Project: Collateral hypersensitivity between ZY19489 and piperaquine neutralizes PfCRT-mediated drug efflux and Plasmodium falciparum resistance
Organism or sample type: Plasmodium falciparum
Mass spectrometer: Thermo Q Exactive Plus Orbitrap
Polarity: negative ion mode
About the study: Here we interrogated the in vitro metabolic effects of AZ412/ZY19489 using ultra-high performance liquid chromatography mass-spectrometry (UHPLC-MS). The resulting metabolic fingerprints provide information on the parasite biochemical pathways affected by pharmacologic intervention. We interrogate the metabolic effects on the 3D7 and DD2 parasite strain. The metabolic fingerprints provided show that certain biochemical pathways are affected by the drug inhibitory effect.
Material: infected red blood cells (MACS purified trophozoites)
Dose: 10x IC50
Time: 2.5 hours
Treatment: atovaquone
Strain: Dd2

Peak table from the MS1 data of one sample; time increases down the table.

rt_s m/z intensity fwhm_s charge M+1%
1075 282.135 3.4e5 5 1 16
1075 509.287 3.1e5 4 1 31
1075 368.150 1.7e5 5 - -
1075 481.293 1.6e5 16 1 27
1075 367.154 1.5e5 5 - -
1075 502.179 1.3e5 4 - -
1075 497.287 9.1e4 5 - -
1075 370.146 1.6e5 5 - -
1075 294.133 1.1e5 10 - -
1075 369.150 9.8e4 5 - -
1076 466.329 9.4e4 6 - -
1077 270.135 5.0e5 6 1 17
1077 441.334 4.5e5 6 1 27
1077 424.092 3.6e5 6 1 13
1077 473.324 3.1e5 8 1 24
1077 385.272 3.0e5 8 - -
1077 346.186 3.0e5 8 1 15
1077 527.407 3.0e5 5 1 33
1077 400.235 3.0e5 8 1 23
1077 288.163 2.6e5 6 - -
1077 450.299 2.3e5 5 1 28
1077 439.282 2.1e5 6 1 32
1077 413.294 2.0e5 6 - -
1077 290.158 2.0e5 6 1 15
1077 278.117 1.9e5 6 - -
1077 386.256 1.8e5 8 1 28
1077 399.251 1.8e5 8 1 20
1077 322.133 1.8e5 7 - -
1077 509.324 1.7e5 6 1 28
1077 523.340 1.7e5 8 1 25
1077 467.277 1.5e5 6 1 34
1077 324.122 1.4e5 6 - -
1077 336.161 1.4e5 5 - -
1077 511.339 1.3e5 8 1 43
1077 459.308 1.1e5 11 - -
1077 484.340 1.0e5 7 1 38
1077 539.334 9.1e4 7 1 30
1077 513.319 9.0e4 6 - -
1077 413.302 8.8e4 5 - -
1077 483.344 7.9e4 7 - -
1077 553.350 7.5e4 6 - -
1077 609.322 7.4e4 5 - -
1077 566.311 7.4e4 5 - -
1077 429.279 7.3e4 8 - -
1077 724.415 7.0e4 4 - -
1077 359.166 6.0e5 6 1 10
1077 330.177 4.3e5 9 - -
1077 404.169 3.5e5 8 1 10
1077 566.455 2.7e5 6 1 33
1077 439.319 2.6e5 9 1 23
1077 610.319 1.7e5 5 - -
1077 374.178 1.7e5 6 - -
1077 611.314 1.6e5 5 1 31
1077 358.170 1.4e5 6 - -
1077 345.189 1.4e5 8 - -
1077 467.313 1.4e5 6 1 34
1077 483.308 1.3e5 7 1 23
1077 494.324 1.3e5 5 1 34
1077 520.292 1.2e5 5 - -
1077 468.345 1.1e5 5 1 32
1077 262.122 9.7e4 7 - -
1077 540.366 8.2e4 7 - -
1077 524.371 8.1e4 7 - -
1077 541.350 7.7e4 8 - -
1077 555.330 7.7e4 9 1 43
1077 512.335 6.9e4 5 - -
1078 471.344 1.3e5 6 1 24
1078 373.181 1.2e5 6 - -
1078 402.177 1.1e5 7 - -
1078 567.307 8.9e4 5 - -
1078 403.173 3.5e5 8 1 10
1078 256.119 3.3e5 6 1 13
1078 522.356 1.7e5 5 1 37
1078 454.329 1.0e5 8 1 22
1078 453.282 8.1e4 5 - -
1078 267.172 7.3e4 17 - -
1079 636.497 1.9e5 6 1 47
1079 526.387 1.0e5 6 1 29
1079 257.151 9.4e4 7 - -
1079 307.240 9.1e4 7 - -
1079 495.309 8.5e4 8 - -
1080 423.288 2.4e5 10 1 25
1080 471.308 1.7e5 9 1 28
1081 612.655 1.5e5 5 2 84
1081 327.193 1.0e5 16 - -
1081 409.344 8.6e4 8 - -
1081 294.244 8.1e4 7 - -
1081 326.271 7.5e4 7 - -
1081 469.365 1.8e5 8 1 25
1081 296.260 1.4e5 6 1 19
1081 442.207 8.0e4 5 - -
1082 507.345 3.9e5 6 1 28
1082 306.193 1.3e5 19 - -
1082 465.298 1.1e5 7 1 24
1082 370.223 1.1e5 7 - -
1082 254.104 1.0e5 6 - -
1082 356.281 8.8e4 9 - -
1082 273.171 8.7e4 6 - -
1082 497.324 8.6e4 13 1 24
1083 353.282 7.1e5 7 1 22
1083 275.075 1.3e5 6 - -
1083 403.298 9.1e4 7 1 29
1084 398.032 3.6e5 5 1 10
1084 334.180 9.1e4 13 - -
1084 316.169 8.1e4 8 1 25
1084 385.308 6.5e5 9 1 23
1084 308.128 5.5e5 6 1 14
1084 284.151 1.9e5 19 - -
1084 321.154 1.4e5 6 - -
1084 286.130 1.3e5 6 - -
1084 335.147 1.2e5 6 - -
1084 488.288 9.4e4 4 - -
1084 318.156 7.5e4 6 - -
1084 320.158 7.0e4 5 - -
1085 264.161 3.2e5 7 1 18
1085 324.183 2.2e5 8 1 18
1085 347.181 1.0e5 5 - -
1085 276.182 7.2e4 8 - -
1086 253.156 6.9e5 12 1 14
1086 293.115 2.0e5 6 1 15
1086 271.131 1.1e5 5 - -
1087 373.235 8.8e4 9 - -
1088 509.361 1.9e5 6 1 31
1088 284.115 1.1e5 6 - -
1088 252.088 1.8e5 5 1 11
1089 293.140 2.5e5 6 1 16
1089 318.185 1.8e5 6 1 20
1089 310.239 1.3e5 7 1 20
1089 300.146 9.7e4 43 - -
1089 342.193 1.5e5 9 1 17
1090 345.277 1.2e5 9 - -
1091 343.261 4.4e5 11 1 19
1091 299.271 3.4e5 8 - -
1091 282.244 2.6e5 7 1 18
1091 293.181 1.1e5 9 - -
1091 340.250 1.1e5 7 - -
1092 405.283 5.8e5 5 1 14
1092 427.318 9.3e4 7 1 29
1092 328.286 8.7e4 11 - -
1092 382.258 8.4e4 5 - -
1092 404.287 7.4e4 6 - -
1094 301.214 2.8e5 15 - -
1094 254.104 1.1e5 6 - -
1094 291.172 1.1e5 6 - -
1094 316.177 3.9e5 6 1 19
1094 326.234 2.0e5 7 1 18
1094 370.224 1.7e5 8 1 20
1094 517.423 1.2e5 5 1 32
1094 584.538 7.5e4 5 - -
1095 583.470 9.0e4 8 - -
1095 352.247 7.6e4 10 - -
1095 526.459 7.6e4 5 - -
1095 366.263 5.9e5 8 1 22
1095 443.386 2.7e5 6 1 26
1095 380.248 2.3e5 6 1 17
1095 511.412 2.1e5 6 1 30
1095 355.261 1.8e5 22 - -
1095 404.300 1.7e5 7 1 22
1095 567.475 1.4e5 5 1 33
1095 388.292 1.4e5 6 - -
1095 541.423 1.3e5 5 - -
1095 418.277 1.2e5 5 - -
1095 527.407 1.2e5 7 1 37
1095 344.281 1.1e5 6 - -
1095 458.349 9.6e4 6 - -
1095 529.423 9.5e4 7 - -
1095 457.366 8.5e4 10 - -
1095 269.151 8.4e4 8 - -
1095 417.280 7.4e4 5 - -
1095 462.284 7.4e4 6 - -
1095 330.265 6.9e4 8 - -
1096 351.266 5.2e5 5 1 20
1096 317.208 2.7e5 6 1 14
1096 591.509 1.9e5 5 1 33
1096 285.259 1.8e5 5 - -
1096 360.240 1.7e5 15 1 22
1096 543.438 1.5e5 5 1 26
1096 542.454 1.1e5 6 1 32
1096 319.138 9.4e4 5 - -
1096 350.269 7.8e4 6 - -
1096 581.454 7.6e4 6 - -
1096 403.304 7.5e4 6 - -
1096 531.438 7.2e4 6 - -
1096 257.187 1.7e5 11 - -
1097 428.314 3.6e5 7 1 25
1097 497.433 2.9e5 7 1 28
1097 527.443 2.8e5 5 1 29
1097 541.350 2.8e5 5 1 25
1097 404.227 1.9e5 6 - -
1097 351.034 1.6e5 5 - -
1097 508.412 1.5e5 6 1 31
1097 318.193 1.2e5 8 - -
1097 321.154 9.8e4 6 - -
1097 403.231 8.8e4 5 - -
1097 432.219 7.7e4 6 - -
1097 499.449 7.4e4 6 - -
1098 485.324 4.6e5 4 1 29
1098 348.201 4.6e5 6 1 15
1098 353.049 3.9e5 5 1 22
1098 347.205 2.3e5 6 - -
1098 522.355 2.2e5 5 1 25
1098 485.288 2.0e5 5 1 23
1098 485.360 1.3e5 4 - -
1098 541.386 1.2e5 4 - -
1098 339.182 1.2e5 5 - -
1098 255.124 1.0e5 6 - -
1098 439.282 9.9e4 5 - -
1098 553.459 9.6e4 5 - -
1098 278.154 8.3e4 6 - -
1098 466.329 2.6e5 5 1 23
1098 447.298 1.8e5 5 1 28
1098 471.345 1.2e5 5 - -
1098 375.161 1.0e5 8 - -
1098 259.122 7.1e4 5 - -
1099 347.168 5.1e5 7 1 12
1099 471.308 1.4e5 6 1 28
1099 376.157 1.2e5 8 - -
1099 453.371 8.5e4 7 - -
1099 357.162 7.6e4 6 - -
1099 295.155 1.2e5 7 - -
1101 484.304 1.9e5 5 1 25
1101 565.460 1.9e5 9 1 32
1101 465.309 1.1e5 5 - -
1101 286.202 9.9e4 10 - -
1102 316.169 9.5e4 5 - -
1102 347.181 2.0e5 5 - -
1102 313.186 1.3e5 7 - -
1102 329.170 1.2e5 4 - -
1103 297.182 1.6e5 11 - -
1103 299.234 1.2e5 8 - -
1103 612.655 1.1e5 6 2 93
1104 610.192 1.2e5 6 2 61
1104 316.213 3.5e5 7 1 18
1104 323.162 7.8e4 5 - -
1105 298.943 6.6e5 4 - -
1105 468.309 6.1e5 4 1 23
1105 507.345 3.8e5 7 1 30
1105 539.335 1.8e5 6 1 31
1105 287.198 1.7e5 8 - -
1105 282.136 1.3e5 18 - -
1105 459.308 7.8e4 6 - -
1105 261.171 7.1e4 6 - -
1105 525.355 6.3e5 6 1 27
1105 480.345 2.9e5 4 1 31
1105 457.329 1.6e5 11 1 23
1105 527.371 1.4e5 6 - -
1105 511.412 1.3e5 6 1 28
1105 533.394 1.2e5 6 1 33
1105 256.229 1.1e5 7 - -
1105 452.314 1.1e5 8 - -
1105 415.210 7.5e4 6 - -
1105 286.130 7.0e4 6 - -
1106 450.299 6.3e5 6 1 25
1106 455.313 6.3e5 6 1 26
1106 424.092 2.8e5 6 1 14
1106 469.293 2.5e5 6 1 25
1106 511.340 1.7e5 6 1 26
1106 427.355 1.3e5 6 - -
1106 386.256 1.0e5 9 - -
1106 481.293 1.0e5 6 1 37
1106 454.329 9.5e4 6 - -
1106 360.162 6.4e5 5 1 12
1106 308.149 6.3e5 8 1 14
1106 456.309 5.3e5 4 1 21
1106 338.271 4.9e5 6 1 24
1106 359.166 4.7e5 6 1 10
1106 523.340 3.6e5 10 1 29
1106 449.303 3.2e5 5 1 23
1106 404.169 2.6e5 6 - -
1106 330.177 2.5e5 7 - -
1106 403.173 2.5e5 6 1 15
1106 540.366 2.3e5 6 1 34
1106 485.341 2.1e5 6 1 24
1106 473.324 2.1e5 7 1 26
1106 485.324 2.0e5 6 1 31
1106 524.371 2.0e5 6 1 26
1106 470.324 1.9e5 6 1 26
1106 400.235 1.6e5 8 1 20
1106 374.178 1.6e5 8 - -
1106 529.349 1.5e5 6 - -
1106 499.303 1.4e5 6 1 27
1106 484.340 1.3e5 8 - -
1106 497.324 1.2e5 6 - -
1106 324.122 1.2e5 5 - -
1106 358.170 1.2e5 5 - -
1106 610.319 1.1e5 5 - -
1106 611.314 1.1e5 4 - -
1106 373.181 1.1e5 8 - -
1106 399.360 1.0e5 8 - -
1106 495.309 9.8e4 6 - -
1106 508.340 9.4e4 6 - -
1106 402.177 9.3e4 5 - -
1106 330.172 9.3e4 6 - -
1106 761.618 8.5e4 4 1 54
1106 513.282 8.2e4 3 - -
1106 552.403 7.9e4 5 - -
1106 262.122 7.7e4 6 - -
1106 336.161 7.6e4 4 - -
1106 521.324 7.4e4 8 - -
1106 483.309 7.4e4 14 - -
1106 479.314 6.9e4 6 - -
1107 452.267 5.3e5 5 1 25
1107 284.268 1.1e5 6 - -
1107 553.350 9.8e4 9 - -
1107 482.361 9.8e4 9 - -
1107 413.300 8.8e4 5 - -
1107 565.423 8.0e4 4 - -
1107 542.382 7.1e4 10 - -
1107 513.355 6.9e4 13 - -
1108 434.303 3.6e5 5 1 24
1108 493.329 1.2e5 8 1 31
1108 495.345 4.7e5 6 1 26
1108 252.125 1.9e5 11 - -
1108 537.355 1.4e5 8 - -
1108 509.324 1.3e5 9 - -
1108 526.387 1.2e5 7 1 32
1108 497.361 1.2e5 12 1 25
1108 303.193 1.1e5 18 - -
1108 538.350 1.0e5 7 - -
1108 512.371 7.5e4 9 - -
1109 267.172 2.2e5 10 1 18
1109 538.387 1.3e5 8 1 29
1109 352.286 7.2e4 6 - -
1110 274.167 6.8e5 7 1 15
1110 364.196 1.5e5 5 - -
1110 489.296 1.3e5 4 - -
1111 441.335 3.8e5 6 1 27
1111 483.345 3.0e5 5 1 25
1111 481.329 2.5e5 6 1 25
1111 260.151 2.1e5 11 - -
1111 285.183 1.7e5 13 - -
1111 340.177 1.1e5 45 - -
1111 364.160 1.0e5 5 - -
1111 466.282 9.1e4 5 - -
1111 363.200 8.6e4 6 - -
1111 344.193 7.4e4 5 - -
1111 345.189 5.5e5 5 1 12
1111 555.330 1.4e5 4 1 32
1111 322.164 1.3e5 4 - -
1111 555.366 9.6e4 5 - -
1111 499.449 8.1e4 6 - -
1112 455.350 2.9e5 5 1 28
1112 356.281 1.5e5 5 - -
1112 321.183 1.5e5 9 - -
1112 539.371 1.3e5 6 - -
1112 260.187 8.8e4 6 - -
1112 384.276 8.3e4 4 - -
1112 430.204 7.7e4 5 - -
1112 324.255 7.3e4 11 - -
1112 402.212 4.1e5 5 1 18
1112 401.216 1.9e5 5 - -
1112 593.382 1.9e5 4 1 32
1112 278.153 1.3e5 5 - -
1112 359.183 7.5e4 5 - -
1112 360.201 7.3e4 6 - -
1113 453.444 2.1e5 9 1 28
1113 328.286 2.0e5 6 1 23
1113 362.198 1.5e5 7 - -
1113 522.356 1.5e5 5 - -
1113 271.167 1.3e5 6 - -
1113 326.162 1.2e5 24 - -
1113 406.280 1.0e5 7 - -
1113 511.376 8.1e4 5 - -
1113 539.425 7.0e4 3 - -
1113 252.197 2.9e5 5 1 17
1113 369.277 2.4e5 8 1 26
1113 481.310 2.1e5 5 1 35
1113 358.278 1.9e5 5 - -
1113 525.409 1.6e5 4 - -
1113 327.266 1.3e5 5 - -
1113 312.146 9.9e4 6 - -
1113 331.180 9.7e4 5 - -
1113 320.151 9.5e4 9 - -
1113 333.196 9.4e4 6 - -
1113 352.250 7.6e4 5 - -
1113 468.345 7.2e4 16 - -
1113 339.193 7.1e4 11 - -
1113 306.185 7.0e4 4 - -
1114 353.282 6.2e5 10 1 22
1114 367.297 2.4e5 7 1 25
1114 451.319 1.9e5 5 - -
1114 348.182 1.8e5 7 - -
1114 301.214 1.6e5 21 - -
1114 307.240 1.2e5 5 - -
1115 468.309 1.8e5 5 - -
1115 340.286 1.5e5 5 - -
1115 313.120 1.3e5 5 - -
1115 342.266 1.1e5 5 - -
1115 495.418 9.9e4 7 - -
1115 277.133 7.8e4 4 - -
1116 301.177 5.8e5 5 1 14
1116 304.177 3.1e5 7 1 16
1116 314.162 1.5e5 8 - -
1116 348.219 1.4e5 7 - -
1116 452.314 1.2e5 5 - -
1116 536.371 1.2e5 8 1 32
1116 257.140 9.9e4 7 - -
1116 251.166 8.9e4 5 - -
1116 313.178 8.8e4 5 - -
1116 436.319 8.5e4 5 - -
